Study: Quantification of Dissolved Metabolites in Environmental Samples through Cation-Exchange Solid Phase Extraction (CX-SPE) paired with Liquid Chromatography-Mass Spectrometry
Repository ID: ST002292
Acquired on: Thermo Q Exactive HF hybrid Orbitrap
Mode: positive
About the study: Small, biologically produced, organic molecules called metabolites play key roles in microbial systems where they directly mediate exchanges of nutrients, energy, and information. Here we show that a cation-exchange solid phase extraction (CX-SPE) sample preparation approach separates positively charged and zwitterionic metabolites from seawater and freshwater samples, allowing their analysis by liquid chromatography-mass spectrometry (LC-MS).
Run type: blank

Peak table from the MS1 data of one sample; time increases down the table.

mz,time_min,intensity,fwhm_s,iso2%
161.096,4.69,2.1e4,22,-
67.030,4.69,2.0e4,23,-
117.066,4.71,5.0e4,15,-
256.264,4.71,2.1e4,9,-
273.975,4.71,2.1e4,23,-
140.071,4.71,2.1e4,26,-
316.321,4.71,1.5e4,10,-
124.112,4.71,1.5e4,8,-
358.201,4.71,1.5e4,7,-
102.067,4.72,2.5e4,138,-
540.535,4.72,2.1e4,31,-
179.064,4.72,1.9e4,8,-
101.108,4.72,1.9e4,22,-
138.969,4.72,1.9e4,40,-
112.062,4.74,8.7e4,19,-
144.102,4.74,2.9e4,38,-
144.928,4.74,2.8e4,53,-
663.454,4.74,2.3e4,22,-
299.160,4.74,2.2e4,30,-
246.134,4.74,2.1e4,10,-
680.995,4.74,2.0e4,8,-
344.228,4.74,1.8e4,9,-
354.336,4.74,1.7e4,13,-
132.056,4.77,2.1e4,16,-
110.080,4.77,1.9e4,12,-
82.049,4.77,1.7e4,8,-
80.948,4.79,5.7e4,155,-
430.019,4.79,2.3e4,15,-
108.056,4.79,2.1e4,48,-
388.211,4.79,2.0e4,9,-
308.197,4.79,1.9e4,12,-
418.018,4.79,1.8e4,14,-
202.108,4.79,1.4e4,10,-
156.102,4.80,2.1e4,23,-
464.993,4.80,2.0e4,15,-
181.034,4.82,2.2e4,36,-
439.211,4.82,1.6e4,6,-
722.510,4.83,3.5e4,210,-
475.297,4.83,2.7e4,135,-
194.129,4.83,2.4e4,19,-
108.081,4.83,1.7e4,33,-
294.134,4.83,1.7e4,13,-
189.020,4.85,2.4e4,15,-
240.142,4.85,1.9e4,18,-
198.112,4.85,1.7e4,11,-
250.941,4.86,2.2e4,20,-
251.223,4.86,2.0e4,8,-
114.067,4.86,1.9e4,12,-
103.956,4.86,1.8e4,11,-
184.170,4.86,1.5e4,6,-
288.290,4.88,5.3e4,384,-
121.076,4.88,2.1e4,26,-
261.160,4.88,2.0e4,9,-
180.113,4.88,1.9e4,12,-
289.176,4.88,1.7e4,5,-
273.254,4.88,1.6e4,20,-
300.202,4.88,1.4e4,6,-
420.121,4.89,1.1e5,110,-
82.053,4.89,1.9e4,35,-
406.057,4.89,1.9e4,12,-
328.202,4.89,1.8e4,7,-
245.079,4.89,1.7e4,7,-
391.190,4.91,2.1e4,59,-
134.118,4.93,2.7e4,33,-
179.118,4.93,2.5e4,148,-
272.092,4.93,2.4e4,7,-
210.185,4.93,1.8e4,7,-
370.186,4.93,1.6e4,23,-
365.207,4.94,1.0e5,439,-
141.047,4.94,6.6e4,25,-
226.211,4.94,2.2e4,14,-
493.328,4.94,1.5e4,5,-
371.327,4.96,2.3e4,16,-
244.118,4.96,1.8e4,24,-
433.255,4.96,1.7e4,7,-
225.123,4.96,1.6e4,12,-
251.991,4.97,5.2e4,325,-
220.133,4.97,2.5e4,289,-
329.171,4.97,2.4e4,24,-
388.197,4.97,2.3e4,16,-
217.107,4.97,2.2e4,24,-
158.118,4.97,2.1e4,7,-
167.118,4.97,2.0e4,17,-
288.207,4.97,2.0e4,18,-
337.185,4.97,1.8e4,8,-
149.060,4.97,1.7e4,8,-
179.064,4.97,1.7e4,6,-
150.091,4.97,1.6e4,6,-
364.212,4.97,1.6e4,7,-
425.178,4.99,5.3e4,32,-
484.177,4.99,5.2e4,23,-
136.971,4.99,2.3e4,15,-
127.125,4.99,1.8e4,6,-
536.165,4.99,1.6e4,7,-
216.066,4.99,1.5e4,9,-
111.075,4.99,1.5e4,9,-
286.184,4.99,1.5e4,10,-
292.015,5.00,6.0e4,97,-
383.134,5.00,2.7e4,29,-
392.192,5.00,2.6e4,22,-
591.403,5.00,2.2e4,17,-
157.134,5.00,1.9e4,7,-
173.071,5.00,1.6e4,11,-
226.108,5.02,2.7e4,53,-
382.201,5.02,2.3e4,60,-
741.231,5.02,2.1e4,6,-
216.124,5.02,1.9e4,16,-
234.185,5.02,1.8e4,21,-
304.176,5.02,1.8e4,13,-
284.197,5.03,6.5e4,24,-
297.192,5.03,2.5e4,17,-
532.439,5.03,2.3e4,8,-
148.112,5.03,2.2e4,11,-
143.154,5.03,1.7e4,5,-
153.066,5.05,1.9e4,10,-
404.078,5.07,1.1e5,17,-
97.042,5.07,7.8e4,17,-
615.121,5.07,7.1e4,16,-
118.117,5.07,3.8e4,18,-
407.050,5.07,3.0e4,282,-
531.144,5.07,3.0e4,17,-
247.166,5.07,2.8e4,88,-
170.118,5.07,2.6e4,51,-
91.042,5.07,2.2e4,69,-
101.108,5.07,2.2e4,21,-
128.071,5.07,2.1e4,21,-
138.969,5.07,1.9e4,8,-
370.186,5.07,1.9e4,17,-
443.032,5.07,1.9e4,8,-
310.311,5.07,1.8e4,9,-
88.022,5.07,1.8e4,6,-
252.123,5.07,1.6e4,8,-
228.123,5.08,1.0e5,266,-
154.098,5.08,5.8e4,20,-
79.042,5.08,3.8e4,385,-
298.176,5.08,3.2e4,52,-
113.060,5.08,2.9e4,63,-
144.081,5.08,2.3e4,40,-
227.314,5.08,2.2e4,87,-
163.087,5.08,2.0e4,9,-
209.129,5.08,2.0e4,29,-
132.056,5.08,2.0e4,12,-
154.050,5.08,1.7e4,10,-
252.940,5.08,1.5e4,6,-
220.170,5.10,2.1e4,13,-
240.142,5.10,1.9e4,8,-
161.096,5.10,1.8e4,15,-
255.207,5.10,1.7e4,10,-
401.248,5.11,4.4e4,250,-
487.654,5.11,3.8e4,21,-
277.922,5.11,3.1e4,13,-
216.095,5.11,2.9e4,150,-
520.355,5.11,2.8e4,9,-
366.211,5.11,2.7e4,118,-
151.033,5.11,2.5e4,120,-
227.184,5.11,2.4e4,41,-
245.113,5.11,2.3e4,26,-
82.053,5.11,2.2e4,43,-
84.045,5.11,2.2e4,21,-
493.327,5.11,2.1e4,26,-
897.855,5.11,2.1e4,9,-
210.185,5.11,2.0e4,12,-
177.113,5.11,2.0e4,17,-
151.012,5.11,1.9e4,9,-
678.997,5.13,7.4e4,15,-
489.010,5.13,5.1e4,16,-
148.994,5.13,3.7e4,18,-
246.134,5.13,2.4e4,13,-
553.219,5.13,2.0e4,7,-
289.249,5.13,1.9e4,23,-
251.985,5.13,1.9e4,20,-
146.081,5.14,4.3e4,28,-
123.941,5.14,3.1e4,17,-
208.170,5.14,2.9e4,126,-
120.056,5.14,2.6e4,44,-
302.139,5.14,2.5e4,6,-
226.053,5.14,2.2e4,23,-
420.006,5.14,2.2e4,15,-
156.102,5.14,2.1e4,48,-
152.107,5.14,2.0e4,8,-
118.069,5.14,1.8e4,10,-
215.088,5.14,1.7e4,13,-
95.050,5.14,1.5e4,6,-
336.180,5.16,9.5e4,185,-
136.062,5.16,6.3e4,26,-
442.275,5.16,5.8e4,329,-
192.945,5.16,5.6e4,16,-
700.097,5.16,3.2e4,12,-
126.077,5.16,3.1e4,10,-
323.175,5.16,2.9e4,10,-
680.480,5.16,2.8e4,153,-
427.108,5.16,2.7e4,12,-
98.061,5.16,2.5e4,86,-
96.290,5.16,2.0e4,6,-
313.176,5.17,1.1e5,424,-
189.066,5.17,7.1e4,35,-
381.238,5.17,3.8e4,18,-
316.176,5.17,3.6e4,67,-
358.234,5.17,3.1e4,63,-
680.995,5.17,3.0e4,31,-
